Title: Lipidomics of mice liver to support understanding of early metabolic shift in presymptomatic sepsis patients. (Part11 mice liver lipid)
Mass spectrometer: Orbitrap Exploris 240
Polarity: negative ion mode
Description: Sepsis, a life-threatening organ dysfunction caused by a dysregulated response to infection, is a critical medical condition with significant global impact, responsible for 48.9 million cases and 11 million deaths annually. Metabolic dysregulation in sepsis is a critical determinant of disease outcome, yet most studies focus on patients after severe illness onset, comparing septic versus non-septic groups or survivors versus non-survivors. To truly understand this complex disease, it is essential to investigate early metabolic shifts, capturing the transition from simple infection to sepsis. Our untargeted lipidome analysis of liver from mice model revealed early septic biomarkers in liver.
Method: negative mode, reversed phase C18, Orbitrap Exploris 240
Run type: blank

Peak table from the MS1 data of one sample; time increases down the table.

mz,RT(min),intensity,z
630.811,18.70,2.7e4,-
417.899,18.70,2.7e4,-
295.954,18.70,2.6e4,-
302.899,18.70,2.4e4,-
508.876,18.71,2.7e4,-
242.176,18.71,2.6e4,-
656.813,18.72,3.6e4,-
622.878,18.72,3.6e4,-
376.952,18.72,3.0e4,-
722.786,18.73,3.8e4,-
512.167,18.73,3.6e4,-
478.944,18.73,3.4e4,-
564.821,18.73,3.0e4,-
307.922,18.73,2.8e4,-
544.860,18.73,2.5e4,-
711.776,18.74,4.7e4,-
710.825,18.74,3.5e4,-
725.876,18.74,3.0e4,-
339.912,18.74,3.0e4,-
511.884,18.74,2.7e4,-
440.889,18.74,2.5e4,-
854.830,18.75,2.9e4,-
415.836,18.75,2.7e4,-
657.888,18.76,3.3e4,-
220.871,18.76,2.6e4,-
597.134,18.77,4.0e4,-
562.823,18.77,3.6e4,-
486.903,18.77,3.2e4,-
410.935,18.77,2.7e4,-
408.887,18.78,4.4e4,-
643.789,18.78,3.7e4,-
733.831,18.78,3.4e4,-
363.942,18.78,2.5e4,-
295.954,18.78,2.5e4,-
664.827,18.79,4.1e4,-
407.899,18.79,2.6e4,-
407.870,18.79,2.5e4,-
334.897,18.79,2.5e4,-
247.890,18.81,3.2e4,-
700.795,18.81,2.8e4,-
857.777,18.81,2.6e4,-
830.759,18.81,2.5e4,-
575.862,18.82,3.9e4,-
475.857,18.82,2.9e4,-
596.840,18.83,4.1e4,-
544.861,18.83,3.7e4,-
697.816,18.83,3.3e4,-
577.798,18.83,3.0e4,-
842.785,18.83,2.8e4,-
618.767,18.83,2.7e4,-
494.836,18.83,2.6e4,-
791.792,18.83,2.5e4,-
207.837,18.84,4.8e4,-
554.890,18.84,3.9e4,-
433.128,18.84,3.6e4,-
313.968,18.84,3.6e4,-
632.807,18.84,3.4e4,-
328.904,18.84,3.2e4,-
394.175,18.85,3.1e4,-
239.067,18.85,2.8e4,-
233.155,18.85,2.8e4,-
732.814,18.85,2.7e4,-
550.780,18.85,2.7e4,-
476.874,18.85,2.5e4,-
460.865,18.86,3.4e4,-
585.271,18.86,2.6e4,-
507.814,18.86,2.6e4,-
438.874,18.87,3.7e4,-
422.230,18.87,2.9e4,-
300.884,18.87,2.9e4,-
359.187,18.87,2.7e4,-
355.158,18.87,2.5e4,-
451.852,18.88,3.3e4,-
367.244,18.88,3.2e4,-
391.031,18.88,2.8e4,-
290.855,18.88,2.6e4,-
313.054,18.88,2.6e4,-
250.976,18.88,2.5e4,-
876.821,18.89,2.9e4,-
318.952,18.89,2.8e4,-
569.846,18.89,2.6e4,-
574.848,18.90,4.1e4,-
934.782,18.90,3.1e4,-
557.201,18.90,3.0e4,-
475.175,18.93,3.2e4,-
303.851,18.94,3.7e4,-
384.863,18.94,2.8e4,-
724.800,18.94,2.6e4,-
311.944,18.95,3.2e4,-
297.869,18.96,3.3e4,-
205.988,18.96,2.8e4,-
597.134,18.96,2.4e4,-
510.844,18.97,2.6e4,-
665.844,18.98,3.9e4,-
575.801,18.98,3.4e4,-
664.827,18.98,3.3e4,-
702.877,18.98,3.0e4,-
443.897,18.98,2.6e4,-
475.175,18.99,2.9e4,-
307.922,18.99,2.4e4,-
242.898,19.00,3.4e4,-
494.106,19.00,3.1e4,-
315.877,19.01,5.6e4,-
544.861,19.01,3.3e4,-
692.849,19.01,2.8e4,-
521.854,19.01,2.7e4,-
433.128,19.04,3.3e4,-
476.874,19.04,3.2e4,-
385.880,19.04,3.1e4,-
854.829,19.04,3.0e4,-
593.123,19.04,2.9e4,-
588.827,19.04,2.8e4,-
618.767,19.05,2.5e4,-
300.884,19.05,2.4e4,-
427.862,19.06,4.6e4,-
757.837,19.06,3.6e4,-
289.890,19.06,3.1e4,-
339.912,19.06,2.9e4,-
438.874,19.06,2.7e4,-
247.890,19.06,2.7e4,-
908.776,19.07,2.8e4,-
391.004,19.07,2.6e4,-
644.770,19.07,2.5e4,-
449.855,19.08,5.5e4,-
657.828,19.08,3.0e4,-
344.998,19.08,2.9e4,-
642.774,19.08,2.9e4,-
654.798,19.08,2.8e4,-
303.852,19.08,2.5e4,-
856.765,19.09,3.8e4,-
302.899,19.09,2.8e4,-
248.922,19.09,2.7e4,-
227.496,19.09,2.4e4,-
384.862,19.10,4.7e4,-
857.778,19.10,3.7e4,-
656.812,19.10,3.2e4,-
298.156,19.11,3.7e4,-
299.866,19.11,3.1e4,-
318.952,19.11,2.7e4,-
492.109,19.12,3.5e4,-
205.840,19.12,3.3e4,-
244.895,19.12,2.8e4,-
631.824,19.12,2.5e4,-
563.836,19.12,2.5e4,-
765.805,19.13,3.7e4,-
297.869,19.13,3.4e4,-
203.941,19.13,3.4e4,-
250.976,19.15,2.5e4,-
791.792,19.16,3.0e4,-
830.760,19.16,2.8e4,-
588.863,19.17,2.7e4,-
924.753,19.17,2.7e4,-
632.808,19.17,2.5e4,-
762.773,19.18,4.5e4,-
227.493,19.18,3.2e4,-
692.847,19.18,2.9e4,-
775.833,19.18,2.5e4,-
554.890,19.19,3.2e4,-
478.943,19.19,3.1e4,-
468.915,19.19,2.7e4,-
216.936,19.19,2.5e4,-
529.146,19.20,5.5e4,-
586.811,19.20,3.8e4,-
646.821,19.20,2.7e4,-
315.041,19.21,5.6e4,-
460.865,19.21,4.5e4,-
722.786,19.21,3.8e4,-
723.802,19.21,3.0e4,-
588.865,19.21,2.7e4,-
764.770,19.22,4.1e4,-
667.857,19.22,3.0e4,-
557.201,19.22,2.7e4,-
204.925,19.22,2.7e4,-
250.965,19.23,3.2e4,-
494.106,19.23,2.8e4,-
711.837,19.23,2.7e4,-
433.128,19.23,2.6e4,-
533.817,19.23,2.5e4,-
737.778,19.23,2.5e4,-
349.912,19.23,2.5e4,-
934.782,19.24,5.1e4,-
511.885,19.24,4.2e4,-
417.899,19.24,3.8e4,-
724.801,19.24,3.1e4,-
316.909,19.24,2.5e4,-
418.915,19.25,4.4e4,-
300.884,19.25,3.5e4,-
876.822,19.25,2.5e4,-
326.903,19.27,5.7e4,-
462.879,19.27,4.7e4,-
384.862,19.27,3.8e4,-
597.134,19.27,3.4e4,-
394.175,19.27,3.3e4,-
353.200,19.27,3.0e4,-
475.857,19.27,2.7e4,-
245.893,19.28,3.8e4,-
443.897,19.28,3.0e4,-
802.815,19.28,2.6e4,-
790.773,19.29,4.1e4,-
643.788,19.29,3.0e4,-
546.932,19.29,2.8e4,-
778.749,19.29,2.5e4,-
221.889,19.30,3.7e4,-
205.988,19.30,3.4e4,-
535.289,19.31,4.7e4,-
205.840,19.31,4.3e4,-
311.944,19.31,2.7e4,-
453.867,19.31,2.6e4,-
935.795,19.32,4.2e4,-
624.861,19.32,3.9e4,-
543.162,19.32,3.4e4,-
289.890,19.32,3.1e4,-
575.801,19.33,3.7e4,-
611.861,19.33,3.6e4,-
396.146,19.33,3.5e4,-
408.886,19.33,3.4e4,-
711.776,19.33,3.1e4,-
792.787,19.34,3.8e4,-
370.886,19.34,3.8e4,-
475.175,19.34,3.1e4,-
233.154,19.34,2.6e4,-
207.976,19.34,2.6e4,-
510.843,19.34,2.5e4,-
690.864,19.35,4.1e4,-
203.941,19.35,3.0e4,-
303.851,19.35,2.8e4,-
684.755,19.35,2.6e4,-
210.950,19.35,2.5e4,-
293.178,19.37,4.3e4,-
705.820,19.37,4.2e4,-
511.884,19.37,4.0e4,-
518.823,19.37,3.9e4,-
587.826,19.38,4.6e4,-
747.806,19.38,4.4e4,-
221.903,19.38,4.2e4,-
612.849,19.38,3.9e4,-
218.874,19.38,3.2e4,-
825.823,19.38,3.2e4,-
583.118,19.38,3.2e4,-
631.824,19.38,3.1e4,-
359.187,19.38,3.0e4,-
832.758,19.38,2.6e4,-
644.769,19.38,2.5e4,-
512.166,19.40,5.0e4,-
298.156,19.40,3.0e4,-
692.848,19.40,2.7e4,-
375.909,19.40,2.7e4,-
408.887,19.40,2.5e4,-
657.828,19.41,4.1e4,-
686.754,19.41,2.7e4,-
519.839,19.42,4.4e4,-
924.755,19.42,3.8e4,-
400.926,19.42,3.4e4,-
667.857,19.42,2.9e4,-
255.929,19.42,2.7e4,-
724.800,19.43,3.5e4,-
380.159,19.43,2.4e4,-
271.921,19.44,5.6e4,-
492.109,19.44,4.7e4,-
992.742,19.44,3.1e4,-
470.915,19.44,3.0e4,-
575.800,19.44,2.9e4,-
588.865,19.44,2.9e4,-
521.854,19.44,2.8e4,-
299.866,19.44,2.6e4,-
502.138,19.45,5.7e4,-
711.837,19.45,3.9e4,-
355.158,19.45,3.7e4,-
475.857,19.45,3.2e4,-
858.764,19.45,2.9e4,-
219.845,19.45,2.6e4,-
205.988,19.46,2.7e4,-
651.876,19.47,3.1e4,-
248.922,19.47,2.8e4,-
986.793,19.49,3.9e4,-
429.859,19.49,3.7e4,-
512.927,19.50,4.8e4,-
475.174,19.50,4.1e4,-
791.792,19.50,3.4e4,-
488.886,19.50,3.3e4,-
344.998,19.50,3.1e4,-
825.821,19.50,3.1e4,-
345.171,19.50,2.9e4,-
715.848,19.50,2.8e4,-
854.829,19.51,4.7e4,-
359.875,19.51,4.1e4,-
451.851,19.51,4.0e4,-
339.912,19.51,3.3e4,-
232.932,19.51,3.3e4,-
436.895,19.52,4.1e4,-
486.903,19.52,4.0e4,-
311.944,19.52,3.7e4,-
370.886,19.52,3.2e4,-
510.844,19.52,3.1e4,-
369.127,19.52,2.8e4,-
543.846,19.53,5.3e4,-
203.941,19.53,3.4e4,-
239.067,19.53,2.7e4,-
300.884,19.53,2.6e4,-
544.861,19.53,2.6e4,-
254.101,19.53,2.5e4,-
297.869,19.53,2.5e4,-
356.846,19.54,3.6e4,-
765.804,19.54,3.3e4,-
379.931,19.54,3.1e4,-
476.874,19.54,2.6e4,-
349.911,19.55,3.4e4,-
261.938,19.55,2.9e4,-
737.778,19.56,3.2e4,-
478.390,19.57,4.7e4,-
859.782,19.57,4.1e4,-
735.842,19.57,3.9e4,-
492.109,19.57,3.4e4,-
654.798,19.58,4.3e4,-
656.813,19.58,3.9e4,-
583.119,19.58,3.5e4,-
292.987,19.58,2.6e4,-
316.874,19.60,5.4e4,-
588.825,19.60,3.9e4,-
898.749,19.61,4.2e4,-
515.131,19.61,3.9e4,-
986.793,19.61,3.4e4,-
697.815,19.62,4.8e4,-
556.873,19.62,4.5e4,-
680.836,19.62,4.4e4,-
801.818,19.62,3.3e4,-
719.861,19.62,2.9e4,-
976.764,19.63,4.7e4,-
775.831,19.63,3.6e4,-
318.952,19.63,3.3e4,-
516.826,19.64,4.8e4,-
715.846,19.64,4.0e4,-
765.803,19.64,3.3e4,-
383.143,19.64,3.3e4,-
386.939,19.64,3.1e4,-
637.833,19.64,3.0e4,-
766.785,19.65,4.1e4,-
588.864,19.65,3.2e4,-
569.845,19.65,2.8e4,-
934.780,19.66,4.3e4,-
583.890,19.66,2.9e4,-
369.127,19.66,2.6e4,-
494.106,19.66,2.5e4,-
247.890,19.67,4.2e4,-
443.897,19.67,3.9e4,-
518.823,19.67,3.6e4,-
642.772,19.67,3.1e4,-
614.920,19.67,3.0e4,-
221.903,19.67,2.7e4,-
586.811,19.68,5.4e4,-
711.837,19.68,4.7e4,-
463.896,19.68,3.8e4,-
407.899,19.68,3.7e4,-
830.761,19.68,3.7e4,-
451.852,19.68,3.2e4,-
452.884,19.69,4.9e4,-
531.883,19.69,4.6e4,-
379.931,19.69,4.3e4,-
354.849,19.69,3.8e4,-
695.791,19.69,3.1e4,-
385.880,19.69,2.7e4,-
544.185,19.69,2.7e4,-
300.884,19.70,3.3e4,-
834.773,19.70,2.7e4,-
231.918,19.72,4.5e4,-
217.865,19.72,4.2e4,-
242.898,19.72,3.6e4,-
533.817,19.72,3.2e4,-
221.889,19.72,2.9e4,-
299.866,19.72,2.8e4,-
722.785,19.73,4.1e4,-
747.806,19.73,4.1e4,-
924.753,19.73,3.8e4,-
365.140,19.74,5.2e4,-
723.802,19.74,5.0e4,-
250.965,19.74,4.2e4,-
307.922,19.74,3.8e4,-
205.988,19.74,3.6e4,-
910.774,19.74,3.2e4,-
504.884,19.74,3.1e4,-
669.791,19.74,2.6e4,-
725.877,19.75,4.3e4,-
843.818,19.75,3.7e4,-
544.861,19.75,3.7e4,-
898.750,19.75,3.4e4,-
622.877,19.76,5.2e4,-
792.787,19.76,5.1e4,-
495.849,19.76,3.4e4,-
386.861,19.76,2.6e4,-
624.861,19.77,5.5e4,-
511.884,19.77,4.5e4,-
311.944,19.77,3.6e4,-
284.925,19.77,3.3e4,-
651.875,19.77,3.2e4,-
590.902,19.77,2.8e4,-
295.954,19.77,2.7e4,-
667.857,19.78,4.8e4,-
478.944,19.78,4.7e4,-
228.964,19.78,3.6e4,-
370.886,19.78,3.3e4,-
